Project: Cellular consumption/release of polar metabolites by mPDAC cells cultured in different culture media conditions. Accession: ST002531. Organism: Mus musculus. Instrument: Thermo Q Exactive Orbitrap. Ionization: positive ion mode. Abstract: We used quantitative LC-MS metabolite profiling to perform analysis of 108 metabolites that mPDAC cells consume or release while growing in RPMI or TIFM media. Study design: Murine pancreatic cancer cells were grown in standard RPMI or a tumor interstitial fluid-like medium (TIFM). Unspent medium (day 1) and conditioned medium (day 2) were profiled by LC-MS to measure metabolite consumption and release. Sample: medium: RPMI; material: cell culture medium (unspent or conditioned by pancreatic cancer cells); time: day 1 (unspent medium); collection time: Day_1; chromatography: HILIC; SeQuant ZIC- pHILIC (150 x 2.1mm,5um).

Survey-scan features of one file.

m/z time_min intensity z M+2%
168.776 8.03 2.0e5 - -
104.427 8.03 1.9e5 - -
108.151 8.03 1.9e5 - -
197.556 8.03 1.9e5 - -
165.625 8.03 1.9e5 - -
74.214 8.03 1.9e5 - -
221.039 8.03 1.9e5 - -
98.814 8.03 1.8e5 - -
98.817 8.03 1.8e5 - -
162.562 8.03 1.6e5 - -
395.816 8.03 1.5e5 - -
78.099 8.03 1.5e5 - -
141.667 8.03 1.4e5 - -
638.336 8.03 1.4e5 - -
74.216 8.03 1.3e5 - -
85.192 8.03 1.3e5 - -
82.647 8.03 1.2e5 - -
75.486 8.03 1.1e5 - -
70.637 8.03 1.0e5 - -
306.031 8.05 3.6e5 - -
553.943 8.05 2.8e5 - -
250.888 8.05 2.2e5 - -
188.445 8.05 1.9e5 - -
232.649 8.05 1.9e5 - -
85.261 8.05 1.9e5 - -
245.197 8.05 1.7e5 - -
98.002 8.05 1.7e5 - -
98.822 8.05 1.6e5 - -
294.449 8.05 1.6e5 - -
158.611 8.05 1.4e5 - -
90.042 8.05 1.3e5 - -
71.804 8.05 1.3e5 - -
93.019 8.05 1.3e5 - -
227.562 8.05 1.3e5 - -
99.431 8.05 1.3e5 - -
167.023 8.05 1.2e5 - -
74.097 8.07 6.1e5 - -
332.176 8.07 5.4e5 - -
350.414 8.07 2.6e5 - -
213.094 8.07 2.1e5 - -
